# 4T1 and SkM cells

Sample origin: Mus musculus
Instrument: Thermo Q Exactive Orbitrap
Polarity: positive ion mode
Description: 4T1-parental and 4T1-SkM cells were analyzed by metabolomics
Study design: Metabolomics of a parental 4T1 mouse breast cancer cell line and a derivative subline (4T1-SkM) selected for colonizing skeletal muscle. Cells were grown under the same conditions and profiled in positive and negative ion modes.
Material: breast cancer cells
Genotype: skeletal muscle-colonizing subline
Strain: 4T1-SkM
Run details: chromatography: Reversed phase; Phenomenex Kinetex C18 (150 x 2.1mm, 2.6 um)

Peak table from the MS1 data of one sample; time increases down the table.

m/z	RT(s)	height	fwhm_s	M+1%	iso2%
200.071	225	7.1e3	62	-	-
93.057	225	4.4e3	7	-	-
491.299	225	9.9e3	2	-	-
160.965	225	5.1e3	11	-	-
476.329	225	4.3e3	3	-	-
233.078	225	4.0e3	2	-	-
216.981	226	2.1e5	2	-	-
285.908	226	9.9e4	3	-	-
234.992	226	1.3e4	2	-	-
531.327	226	1.2e4	2	-	-
508.303	226	5.5e3	4	-	-
121.023	226	4.7e3	3	-	-
732.608	226	4.4e3	2	-	-
230.955	226	3.9e3	2	-	-
235.987	226	3.9e3	2	-	-
152.549	226	3.3e3	4	-	-
786.601	226	4.5e4	2	-	-
172.976	226	4.1e4	2	-	-
735.572	226	1.9e4	2	-	-
290.269	227	1.9e5	3	-	-
359.240	227	2.7e4	4	-	-
340.282	227	2.8e5	1	-	-
384.308	227	2.3e5	1	-	-
203.933	227	2.2e5	1	-	-
362.326	227	2.2e5	5	-	-
296.256	227	2.0e5	1	-	-
82.945	227	1.6e5	1	-	-
88.068	227	1.5e5	1	-	-
107.967	227	9.9e4	1	-	-
228.956	227	8.9e4	1	-	-
148.993	227	4.0e4	1	-	-
135.066	227	3.2e4	1	-	-
119.090	227	3.1e4	1	-	-
81.045	227	3.8e5	3	-	-
125.082	227	3.5e5	3	-	-
110.071	227	3.1e5	1	-	-
65.019	227	2.8e5	1	-	-
502.290	227	2.7e5	1	-	-
138.103	227	2.3e5	2	-	-
345.897	227	2.3e5	1	-	-
88.112	227	2.3e5	2	-	-
109.076	227	2.0e5	1	-	-
222.954	227	1.9e5	1	-	-
310.912	227	1.9e5	1	-	-
125.071	227	1.8e5	7	-	-
106.950	227	1.6e5	1	-	-
127.087	227	1.6e5	1	-	-
75.093	227	1.3e5	2	-	-
139.087	227	1.1e5	1	-	-
115.087	227	1.0e5	1	-	-
125.084	227	7.9e4	1	-	-
186.221	228	3.1e5	3	-	-
166.097	228	2.4e5	4	-	-
95.060	228	2.3e5	10	-	-
192.138	228	2.0e5	1	-	-
248.163	228	1.9e5	2	-	-
125.107	228	1.4e5	1	-	-
87.092	228	1.4e5	2	-	-
148.112	228	1.3e5	3	-	-
79.990	228	1.0e5	2	-	-
168.994	228	4.2e5	2	-	-
103.955	228	4.1e5	2	-	-
306.917	228	3.9e5	2	-	-
230.140	228	3.8e5	3	-	-
304.921	228	3.8e5	1	-	-
92.006	228	3.7e5	2	-	-
293.884	228	3.6e5	1	-	-
204.020	228	3.4e5	2	-	-
190.957	228	3.2e5	1	-	-
142.980	228	2.7e5	3	-	-
178.134	228	2.5e5	3	-	-
309.644	228	2.2e5	1	-	-
202.996	228	2.1e5	2	-	-
481.311	228	1.7e5	5	-	-
88.076	228	8.6e4	2	-	-
159.986	228	4.0e5	3	-	-
127.968	228	3.4e5	2	-	-
315.929	228	3.3e5	3	-	-
93.503	228	3.1e5	3	-	-
184.010	228	2.9e5	3	-	-
232.004	228	2.8e5	2	-	-
73.532	228	2.7e5	3	-	-
99.969	228	2.6e5	2	-	-
101.509	228	2.5e5	2	-	-
124.964	228	2.4e5	3	-	-
327.932	228	2.4e5	5	-	-
190.489	228	2.3e5	2	-	-
221.994	228	2.2e5	11	-	-
212.032	228	1.7e5	3	-	-
131.156	229	4.2e5	1	-	-
187.981	229	4.0e5	2	-	-
331.912	229	3.9e5	2	-	-
213.010	229	3.8e5	2	-	-
139.539	229	3.4e5	1	-	-
311.945	229	3.3e5	2	-	-
315.941	229	3.3e5	2	-	-
167.506	229	3.3e5	2	-	-
82.019	229	3.0e5	2	-	-
106.029	229	3.0e5	3	-	-
104.532	229	2.9e5	2	-	-
129.555	229	2.8e5	2	-	-
154.967	229	2.8e5	5	-	-
92.004	229	2.8e5	2	-	-
194.985	229	2.7e5	3	-	-
108.525	229	2.3e5	4	-	-
103.532	229	2.0e5	4	-	-
289.632	229	1.9e5	2	-	-
103.034	229	1.5e5	3	-	-
236.957	229	1.4e5	4	-	-
192.062	229	1.4e5	2	-	-
760.584	229	1.3e5	4	-	-
123.545	229	4.2e5	3	-	-
83.517	229	4.0e5	2	-	-
327.918	229	3.1e5	2	-	-
82.537	229	2.9e5	4	-	-
326.879	229	2.4e5	2	-	-
297.956	229	2.4e5	3	-	-
223.014	229	2.1e5	4	-	-
126.542	229	1.6e5	3	-	-
113.515	229	1.4e5	3	-	-
118.527	229	1.3e5	3	-	-
178.949	229	4.2e5	3	-	-
154.486	229	4.0e5	3	-	-
150.988	229	4.0e5	3	-	-
286.906	229	3.7e5	6	28	-
184.099	229	3.6e5	2	-	-
143.060	229	3.5e5	2	-	-
84.959	229	3.5e5	2	-	-
176.143	229	3.3e5	3	-	-
118.047	229	3.1e5	2	-	-
313.928	229	3.0e5	1	-	-
79.018	229	2.8e5	4	-	-
256.915	229	2.7e5	4	-	-
202.010	229	2.6e5	3	-	-
94.547	229	2.5e5	4	-	-
108.518	229	2.5e5	2	-	-
87.509	229	2.4e5	4	-	-
80.049	229	2.3e5	5	-	-
218.978	229	2.1e5	2	-	-
135.031	229	2.0e5	3	-	-
107.025	229	1.9e5	2	-	-
181.503	229	1.8e5	3	-	-
162.494	229	1.7e5	3	-	-
103.508	229	1.5e5	2	-	-
174.001	229	1.4e5	2	-	-
321.885	229	1.2e5	3	-	-
120.523	229	1.2e5	2	-	-
235.459	229	1.1e5	2	-	-
224.988	230	4.0e5	5	-	-
115.015	230	4.0e5	4	-	-
114.518	230	3.7e5	3	-	-
192.976	230	3.7e5	2	-	-
191.014	230	3.7e5	2	-	-
267.617	230	3.7e5	2	-	-
203.022	230	3.5e5	5	-	-
184.003	230	3.4e5	3	-	-
183.985	230	3.3e5	5	-	-
225.029	230	3.2e5	3	-	-
248.056	230	3.0e5	3	-	-
183.020	230	3.0e5	3	-	-
163.491	230	2.9e5	3	-	-
222.016	230	2.9e5	4	-	-
288.130	230	2.7e5	2	-	-
302.913	230	2.7e5	3	-	-
194.154	230	2.7e5	3	-	-
153.508	230	2.5e5	2	-	-
193.999	230	2.5e5	4	-	-
129.524	230	2.5e5	9	-	-
285.909	230	2.5e5	4	-	-
243.002	230	2.4e5	3	-	-
271.894	230	2.4e5	2	-	-
326.919	230	2.3e5	2	-	-
127.972	230	2.2e5	3	-	-
203.971	230	2.1e5	4	-	-
116.962	230	2.0e5	3	-	-
133.930	230	2.0e5	2	-	-
125.045	230	1.9e5	3	-	-
141.951	230	1.9e5	3	-	-
209.024	230	1.8e5	2	-	-
142.967	230	1.8e5	3	-	-
108.523	230	1.6e5	6	-	-
194.975	230	1.5e5	3	-	-
100.014	230	1.5e5	2	-	-
310.947	230	1.4e5	3	-	-
137.964	230	1.1e5	4	-	-
96.961	230	2.9e5	6	-	-
108.961	230	2.5e5	3	-	-
92.503	230	1.9e5	1	-	-
171.959	231	3.2e5	9	-	-
202.509	231	2.7e5	3	-	-
199.029	231	2.4e5	13	-	-
125.964	231	2.1e5	5	-	-
249.913	231	2.0e5	4	-	-
96.515	231	1.8e5	4	-	-
119.514	231	1.1e5	2	-	-
307.964	231	3.5e5	6	-	-
225.911	231	1.7e5	6	-	-
354.931	231	2.3e5	13	-	-
171.034	231	1.6e5	10	-	-
269.201	231	1.5e5	4	-	-
